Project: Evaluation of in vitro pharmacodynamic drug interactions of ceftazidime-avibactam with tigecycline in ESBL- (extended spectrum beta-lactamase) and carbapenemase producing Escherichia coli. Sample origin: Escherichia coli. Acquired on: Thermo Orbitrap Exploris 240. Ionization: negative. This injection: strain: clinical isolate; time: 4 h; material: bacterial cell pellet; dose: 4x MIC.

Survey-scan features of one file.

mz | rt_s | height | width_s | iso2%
61.018 | 741 | 2.0e6 | 2 | -
127.001 | 741 | 1.6e5 | 233 | -
562.048 | 742 | 1.5e5 | 4 | -
383.549 | 742 | 9.8e4 | 8 | -
300.049 | 742 | 8.1e4 | 9 | -
788.090 | 742 | 7.3e4 | 6 | -
606.074 | 743 | 2.5e5 | 5 | 6
766.108 | 743 | 1.6e5 | 8 | -
146.966 | 743 | 1.0e6 | 2 | -
383.053 | 743 | 8.5e5 | 9 | -
393.542 | 743 | 2.4e5 | 7 | -
250.982 | 744 | 1.4e5 | 26 | -
278.001 | 744 | 1.2e5 | 26 | -
273.121 | 744 | 1.1e5 | 5 | -
401.529 | 744 | 1.0e5 | 8 | -
96.970 | 746 | 6.4e5 | 3 | -
78.959 | 747 | 1.7e5 | 2 | -
235.954 | 747 | 1.3e5 | 27 | -
147.030 | 748 | 1.7e6 | 7 | 1
233.078 | 748 | 6.9e5 | 3 | -
129.020 | 748 | 1.6e5 | 11 | -
245.114 | 748 | 1.0e5 | 6 | -
236.953 | 748 | 5.6e5 | 31 | -
272.883 | 749 | 9.7e5 | 4 | -
192.912 | 749 | 2.2e5 | 4 | -
273.883 | 749 | 1.8e5 | 5 | -
136.044 | 749 | 1.4e5 | 19 | -
196.902 | 749 | 8.7e4 | 4 | -
314.931 | 749 | 8.0e4 | 6 | -
191.020 | 750 | 8.6e5 | 6 | -
83.025 | 750 | 3.5e5 | 3 | -
182.997 | 750 | 2.1e5 | 9 | -
268.916 | 750 | 7.2e4 | 11 | -
229.012 | 750 | 1.4e5 | 7 | -
207.992 | 750 | 1.1e5 | 8 | -
328.937 | 750 | 8.1e4 | 6 | -
275.872 | 751 | 8.5e4 | 7 | -
231.099 | 751 | 8.2e4 | 5 | -
314.880 | 751 | 7.1e4 | 7 | -
78.959 | 751 | 1.0e6 | 11 | -
197.895 | 751 | 6.4e5 | 7 | -
178.885 | 751 | 5.7e5 | 7 | -
194.901 | 751 | 2.9e5 | 7 | -
434.865 | 751 | 9.3e4 | 9 | -
330.880 | 751 | 8.3e4 | 9 | -
194.947 | 752 | 1.1e6 | 7 | -
176.936 | 752 | 8.8e5 | 7 | -
174.947 | 752 | 4.9e5 | 5 | -
274.872 | 752 | 4.8e5 | 7 | -
216.929 | 752 | 2.6e5 | 11 | -
314.906 | 752 | 2.5e5 | 9 | -
254.913 | 752 | 2.2e5 | 7 | -
292.924 | 752 | 1.3e5 | 6 | -
412.883 | 752 | 1.3e5 | 8 | -
352.850 | 752 | 1.2e5 | 8 | -
232.903 | 752 | 9.5e4 | 11 | -
236.903 | 752 | 8.7e4 | 6 | -
352.862 | 752 | 7.8e4 | 13 | -
89.024 | 753 | 3.3e5 | 46 | -
336.888 | 753 | 1.1e5 | 13 | -
198.918 | 753 | 9.8e4 | 11 | -
184.986 | 753 | 9.7e4 | 8 | -
450.839 | 753 | 6.8e4 | 10 | -
178.973 | 753 | 1.8e5 | 16 | -
184.959 | 753 | 9.8e4 | 5 | -
252.924 | 753 | 6.9e4 | 11 | -
174.947 | 754 | 4.9e5 | 7 | -
152.987 | 755 | 5.3e5 | 7 | 6
257.975 | 755 | 1.1e5 | 5 | -
61.989 | 755 | 7.3e4 | 5 | -
61.018 | 755 | 2.0e6 | 5 | -
191.020 | 756 | 1.1e6 | 3 | -
350.861 | 756 | 1.1e5 | 10 | -
234.914 | 756 | 9.1e4 | 10 | -
196.903 | 756 | 8.9e4 | 12 | -
195.906 | 757 | 6.6e5 | 12 | -
156.991 | 758 | 4.1e5 | 14 | -
237.953 | 758 | 8.0e4 | 14 | -
196.905 | 758 | 7.0e4 | 9 | -
147.030 | 758 | 5.2e5 | 11 | -
116.929 | 758 | 4.0e5 | 3 | -
205.036 | 758 | 2.5e5 | 19 | -
65.015 | 758 | 2.1e5 | 135 | -
217.083 | 759 | 2.4e5 | 11 | -
133.014 | 760 | 5.5e5 | 9 | -
62.784 | 762 | 8.3e4 | 3 | -
133.992 | 762 | 1.2e5 | 20 | -
61.018 | 763 | 2.1e6 | 4 | -
165.020 | 763 | 3.5e5 | 31 | -
685.007 | 763 | 8.8e4 | 5 | -
155.002 | 763 | 5.1e5 | 28 | -
83.025 | 763 | 3.7e5 | 15 | -
587.030 | 763 | 2.4e5 | 5 | -
62.784 | 763 | 2.0e5 | 3 | -
448.005 | 763 | 1.4e5 | 7 | -
106.041 | 763 | 1.2e5 | 2 | -
603.004 | 763 | 1.2e5 | 4 | -
545.981 | 763 | 8.1e4 | 7 | -
463.978 | 763 | 6.8e4 | 7 | -
96.970 | 764 | 1.7e6 | 4 | -
133.014 | 764 | 5.2e5 | 7 | -
618.085 | 766 | 2.6e5 | 5 | -
259.023 | 766 | 1.9e5 | 6 | -
442.004 | 767 | 6.9e4 | 6 | -
233.078 | 768 | 5.2e5 | 9 | -
420.022 | 768 | 1.4e5 | 6 | -
356.104 | 768 | 7.6e4 | 22 | -
83.025 | 768 | 3.5e5 | 6 | -
248.030 | 768 | 9.5e4 | 11 | -
404.048 | 768 | 7.3e4 | 5 | -
345.008 | 768 | 7.1e4 | 10 | -
366.990 | 769 | 9.8e4 | 13 | -
61.018 | 770 | 2.0e6 | 3 | -
246.028 | 770 | 2.6e5 | 12 | -
269.013 | 770 | 2.5e5 | 14 | -
246.034 | 770 | 1.2e5 | 11 | -
61.018 | 771 | 2.1e6 | 4 | -
133.014 | 771 | 4.6e5 | 12 | -
124.020 | 771 | 2.2e5 | 11 | -
96.970 | 771 | 1.1e6 | 6 | -
155.002 | 771 | 5.4e5 | 4 | -
359.016 | 772 | 1.2e5 | 6 | -
509.076 | 772 | 8.6e4 | 5 | -
380.998 | 772 | 7.2e4 | 6 | -
343.042 | 773 | 1.1e5 | 6 | -
219.062 | 773 | 1.0e5 | 5 | -
284.987 | 773 | 8.9e4 | 16 | -
61.018 | 773 | 1.9e6 | 4 | -
73.030 | 773 | 4.9e5 | 34 | -
156.991 | 773 | 4.0e5 | 16 | -
106.041 | 774 | 7.6e4 | 4 | -
115.004 | 775 | 3.0e5 | 3 | -
155.002 | 775 | 5.3e5 | 16 | -
61.018 | 776 | 2.0e6 | 6 | -
338.545 | 776 | 1.8e6 | 5 | -
678.095 | 776 | 5.6e5 | 5 | 6
349.536 | 777 | 1.1e5 | 5 | -
700.077 | 777 | 6.8e4 | 6 | -
71.014 | 777 | 5.0e5 | 3 | -
146.966 | 778 | 4.2e5 | 12 | -
119.017 | 778 | 2.4e5 | 85 | -
259.023 | 778 | 1.2e5 | 6 | -
122.980 | 778 | 7.7e4 | 20 | -
61.018 | 780 | 1.9e6 | 4 | -
115.004 | 780 | 1.7e6 | 6 | 1
146.966 | 782 | 7.0e5 | 4 | -
289.033 | 782 | 2.1e5 | 6 | -
156.991 | 783 | 4.1e5 | 13 | -
146.966 | 783 | 6.4e5 | 3 | -
85.030 | 785 | 1.0e5 | 8 | -
173.009 | 786 | 5.1e5 | 6 | -
286.912 | 786 | 1.3e5 | 31 | -
362.051 | 787 | 1.5e6 | 6 | 1
129.019 | 787 | 2.6e5 | 6 | -
384.033 | 787 | 8.5e4 | 7 | -
189.052 | 787 | 7.5e4 | 6 | -
146.966 | 787 | 5.7e5 | 3 | -
639.109 | 787 | 5.0e5 | 6 | 6
89.024 | 787 | 3.3e5 | 25 | -
313.931 | 787 | 2.1e5 | 38 | -
232.925 | 788 | 1.0e5 | 30 | -
203.068 | 788 | 7.3e4 | 4 | -
156.991 | 788 | 4.0e5 | 5 | -
78.959 | 789 | 7.7e4 | 22 | -
242.151 | 790 | 1.2e5 | 9 | -
355.979 | 790 | 7.0e4 | 27 | -
179.038 | 790 | 1.5e5 | 40 | -
402.996 | 794 | 5.0e5 | 8 | 3
60.018 | 794 | 7.3e4 | 3 | -
61.018 | 795 | 1.9e6 | 4 | -
146.966 | 796 | 8.6e5 | 10 | -
65.015 | 798 | 2.2e5 | 48 | -
278.001 | 799 | 1.6e5 | 43 | -
83.025 | 800 | 3.6e5 | 14 | -
155.002 | 800 | 5.7e5 | 12 | -
460.205 | 801 | 3.8e5 | 6 | 3
133.014 | 802 | 1.1e6 | 9 | -
179.038 | 802 | 1.6e5 | 6 | -
61.018 | 803 | 2.1e6 | 7 | -
73.030 | 803 | 5.0e5 | 30 | -
591.180 | 803 | 1.2e5 | 7 | 12
575.206 | 804 | 1.6e5 | 7 | -
137.105 | 804 | 1.5e5 | 24 | -
89.024 | 804 | 3.2e5 | 18 | -
569.198 | 804 | 2.7e5 | 6 | 8
265.117 | 804 | 2.3e5 | 6 | -
179.038 | 804 | 1.5e5 | 27 | -
61.018 | 805 | 2.0e6 | 3 | -
553.224 | 805 | 7.1e5 | 6 | 5
83.025 | 805 | 4.0e5 | 5 | -
61.018 | 806 | 2.0e6 | 6 | -
629.208 | 807 | 1.1e5 | 6 | -
247.990 | 807 | 7.0e4 | 20 | -
486.221 | 807 | 6.8e4 | 8 | -
241.058 | 807 | 1.2e6 | 3 | -
133.014 | 808 | 2.1e6 | 6 | -
483.221 | 808 | 8.7e4 | 8 | -
259.023 | 809 | 3.3e5 | 6 | -
149.009 | 809 | 1.9e5 | 13 | -
223.047 | 809 | 1.1e5 | 4 | -
136.892 | 809 | 3.2e5 | 11 | -
356.172 | 809 | 9.4e4 | 16 | -
339.026 | 809 | 6.9e4 | 3 | -
134.895 | 810 | 9.7e5 | 8 | -
191.020 | 810 | 5.0e5 | 5 | -
205.036 | 810 | 2.2e5 | 6 | -
236.988 | 810 | 1.6e5 | 4 | -
216.910 | 810 | 1.1e5 | 6 | -
96.960 | 810 | 1.6e6 | 5 | -
116.929 | 810 | 4.9e5 | 8 | -
195.906 | 810 | 4.3e5 | 9 | -
192.912 | 810 | 1.4e5 | 10 | -
135.895 | 810 | 1.1e5 | 11 | -
106.041 | 810 | 1.0e5 | 14 | -
273.883 | 812 | 7.5e4 | 29 | -
91.030 | 812 | 8.6e4 | 221 | -
116.929 | 813 | 4.2e5 | 8 | -
272.883 | 814 | 3.7e5 | 30 | -
141.017 | 814 | 2.1e6 | 8 | -
313.931 | 814 | 2.3e5 | 25 | -
386.017 | 814 | 6.8e4 | 9 | -
61.018 | 815 | 1.9e6 | 3 | -
146.966 | 815 | 3.2e5 | 4 | -
314.931 | 817 | 7.1e4 | 26 | -
61.018 | 817 | 1.8e6 | 2 | -
83.025 | 818 | 3.9e5 | 9 | -
96.970 | 819 | 2.8e5 | 89 | -
96.960 | 820 | 2.6e5 | 9 | -
258.039 | 820 | 1.7e5 | 9 | -
146.966 | 820 | 5.8e5 | 7 | -
65.015 | 821 | 2.1e5 | 17 | -
116.929 | 822 | 3.9e5 | 36 | -
156.991 | 822 | 3.8e5 | 3 | -
89.024 | 823 | 3.4e5 | 16 | -
184.986 | 824 | 4.7e5 | 7 | 2
83.025 | 825 | 3.8e5 | 10 | -
517.227 | 825 | 1.2e5 | 6 | -
133.014 | 826 | 1.8e6 | 6 | -
146.966 | 826 | 6.0e5 | 4 | -
156.991 | 826 | 3.9e5 | 6 | -
116.973 | 827 | 7.3e4 | 25 | -
288.909 | 827 | 7.3e4 | 25 | -
154.948 | 828 | 7.8e4 | 25 | -
252.979 | 828 | 6.9e4 | 56 | -
232.925 | 829 | 1.0e5 | 25 | -
429.088 | 830 | 2.9e5 | 26 | -
61.018 | 831 | 1.9e6 | 3 | -
155.002 | 831 | 6.5e5 | 18 | -
808.623 | 831 | 1.0e5 | 9 | -
133.014 | 832 | 2.0e6 | 4 | -
250.982 | 832 | 1.8e5 | 27 | -
210.932 | 832 | 1.5e5 | 28 | -
318.131 | 833 | 1.4e6 | 6 | 1
340.113 | 833 | 1.3e5 | 5 | -
208.935 | 834 | 3.8e5 | 28 | -
83.025 | 834 | 3.7e5 | 2 | -
235.954 | 834 | 2.0e5 | 72 | -
286.912 | 834 | 1.4e5 | 24 | -
61.018 | 835 | 2.2e6 | 24 | -
73.030 | 835 | 4.5e5 | 2 | -
89.024 | 836 | 3.3e5 | 8 | -
274.141 | 836 | 3.0e5 | 4 | -
155.002 | 837 | 6.0e5 | 2 | -
137.105 | 837 | 1.5e5 | 289 | -
433.132 | 838 | 1.3e5 | 9 | -
779.342 | 839 | 1.9e5 | 5 | 13
191.020 | 839 | 7.0e5 | 6 | -
236.988 | 839 | 4.8e5 | 5 | 3
427.124 | 839 | 4.1e5 | 7 | 9
205.035 | 839 | 3.2e5 | 7 | -
445.088 | 839 | 2.6e5 | 6 | 43
306.077 | 839 | 2.0e5 | 8 | -
489.093 | 839 | 1.5e5 | 5 | -
801.325 | 839 | 1.3e5 | 5 | -
235.992 | 839 | 1.1e5 | 6 | -
149.009 | 839 | 1.1e5 | 6 | -
487.135 | 839 | 9.3e4 | 6 | -
314.966 | 839 | 8.1e4 | 6 | -
97.293 | 839 | 6.9e4 | 4 | -
411.150 | 840 | 8.9e5 | 7 | 3
155.002 | 840 | 6.6e5 | 6 | -
469.120 | 840 | 5.2e5 | 4 | -
73.030 | 840 | 4.7e5 | 6 | -
179.038 | 840 | 1.5e5 | 9 | -
426.023 | 840 | 1.4e5 | 14 | -
386.121 | 840 | 9.9e4 | 5 | -
263.475 | 840 | 8.0e4 | 9 | -
75.009 | 840 | 7.2e4 | 537 | -
279.035 | 840 | 7.0e4 | 6 | -
83.025 | 840 | 4.4e5 | 32 | -
65.015 | 840 | 1.9e5 | 10 | -
449.106 | 840 | 1.3e5 | 10 | -
137.028 | 840 | 7.5e4 | 13 | -
505.989 | 841 | 6.1e5 | 9 | 5
115.004 | 842 | 2.0e5 | 31 | -
272.883 | 845 | 3.2e5 | 12 | -
73.030 | 846 | 4.4e5 | 12 | -
423.994 | 847 | 8.2e4 | 8 | -
402.012 | 848 | 7.8e5 | 7 | 2
208.935 | 849 | 4.3e5 | 13 | -
288.909 | 849 | 7.4e4 | 11 | -
156.991 | 849 | 3.7e5 | 13 | -
313.931 | 849 | 2.5e5 | 12 | -
275.089 | 849 | 1.5e5 | 6 | -
179.038 | 849 | 1.5e5 | 3 | -
61.989 | 849 | 9.7e4 | 6 | -
286.912 | 851 | 1.7e5 | 12 | -
604.070 | 852 | 5.1e5 | 5 | 4
184.986 | 854 | 4.3e5 | 39 | -
620.053 | 854 | 1.7e5 | 6 | 6
146.966 | 855 | 4.8e5 | 12 | -
61.018 | 855 | 2.0e6 | 4 | -
179.119 | 856 | 7.1e4 | 3 | -
61.018 | 857 | 2.1e6 | 11 | -
381.239 | 857 | 2.5e5 | 9 | -
575.365 | 857 | 1.5e5 | 7 | -
73.030 | 857 | 4.3e5 | 3 | -
162.098 | 857 | 2.0e5 | 9 | -
539.388 | 857 | 1.9e5 | 7 | -
277.102 | 857 | 1.1e5 | 15 | -
533.368 | 857 | 9.4e4 | 7 | -
397.213 | 857 | 9.1e4 | 8 | -
160.083 | 857 | 8.5e4 | 12 | -
569.345 | 857 | 7.2e4 | 8 | -
173.105 | 858 | 2.0e6 | 9 | -
178.121 | 858 | 5.8e5 | 9 | -
119.017 | 858 | 2.1e5 | 28 | -
359.257 | 858 | 1.9e5 | 7 | -
180.122 | 858 | 1.7e5 | 9 | -
395.234 | 858 | 1.1e5 | 9 | -
136.100 | 859 | 6.4e5 | 9 | -
261.128 | 859 | 3.6e5 | 16 | -
131.083 | 859 | 1.4e5 | 9 | -
375.219 | 859 | 8.8e4 | 9 | -
742.068 | 859 | 3.0e5 | 6 | 7
106.041 | 859 | 7.2e4 | 3 | -
264.102 | 860 | 9.6e4 | 13 | -
155.002 | 860 | 6.1e5 | 9 | -
141.017 | 861 | 1.8e6 | 3 | -
237.083 | 863 | 1.2e5 | 17 | -
146.966 | 866 | 7.2e5 | 18 | -
61.018 | 867 | 2.0e6 | 4 | -
155.002 | 867 | 6.3e5 | 7 | -
61.018 | 870 | 1.9e6 | 6 | -
136.100 | 870 | 1.1e5 | 5 | -
444.057 | 871 | 8.8e4 | 26 | -
61.018 | 873 | 1.9e6 | 3 | -
83.025 | 873 | 4.5e5 | 6 | -
91.030 | 873 | 9.1e4 | 43 | -
155.002 | 874 | 6.7e5 | 7 | -
134.895 | 874 | 3.7e5 | 13 | -
611.145 | 874 | 1.0e5 | 7 | -
156.991 | 874 | 3.6e5 | 9 | -
305.069 | 874 | 1.2e5 | 9 | -
192.912 | 875 | 9.4e4 | 10 | -
194.906 | 876 | 1.9e6 | 11 | -
195.906 | 876 | 2.6e5 | 9 | -
191.020 | 876 | 2.0e5 | 7 | -
166.975 | 877 | 5.2e5 | 6 | -
78.959 | 877 | 3.4e5 | 7 | -
205.036 | 877 | 1.5e5 | 8 | -
442.018 | 877 | 6.2e5 | 10 | 3
145.098 | 878 | 4.0e5 | 2 | -
482.962 | 878 | 1.2e5 | 12 | -
60.020 | 880 | 8.9e4 | 7 | -
246.062 | 880 | 8.7e4 | 7 | -
146.966 | 882 | 9.7e5 | 3 | -
227.102 | 882 | 1.0e5 | 11 | -
145.098 | 882 | 1.3e6 | 8 | -
150.115 | 882 | 2.1e5 | 8 | -
325.084 | 882 | 1.7e5 | 8 | -
249.096 | 882 | 1.0e5 | 9 | -
160.083 | 882 | 7.3e4 | 10 | -
61.018 | 883 | 1.9e6 | 7 | -
233.122 | 883 | 3.3e5 | 11 | -
236.096 | 883 | 1.1e5 | 9 | -
209.077 | 884 | 1.1e5 | 11 | -
151.121 | 884 | 1.0e5 | 6 | -
61.018 | 885 | 1.9e6 | 2 | -
141.017 | 885 | 1.7e6 | 4 | -
89.025 | 885 | 3.5e5 | 5 | -
61.018 | 888 | 2.0e6 | 5 | -
346.027 | 888 | 7.4e4 | 30 | -
355.978 | 889 | 7.8e4 | 46 | -
61.018 | 890 | 1.9e6 | 5 | -
106.041 | 890 | 7.9e4 | 7 | -
402.996 | 890 | 1.6e5 | 7 | -
601.009 | 890 | 1.1e5 | 6 | -
141.017 | 891 | 1.8e6 | 3 | -
155.002 | 891 | 6.6e5 | 16 | -
579.027 | 891 | 5.5e5 | 6 | 5
289.010 | 891 | 1.1e5 | 6 | -
156.991 | 892 | 3.8e5 | 10 | -
314.931 | 892 | 8.4e4 | 45 | -
155.002 | 893 | 6.5e5 | 2 | -
61.018 | 894 | 1.8e6 | 3 | -
146.966 | 896 | 8.7e5 | 9 | -
61.989 | 897 | 1.4e5 | 2 | -
83.025 | 898 | 4.0e5 | 5 | -
156.991 | 900 | 3.6e5 | 3 | -
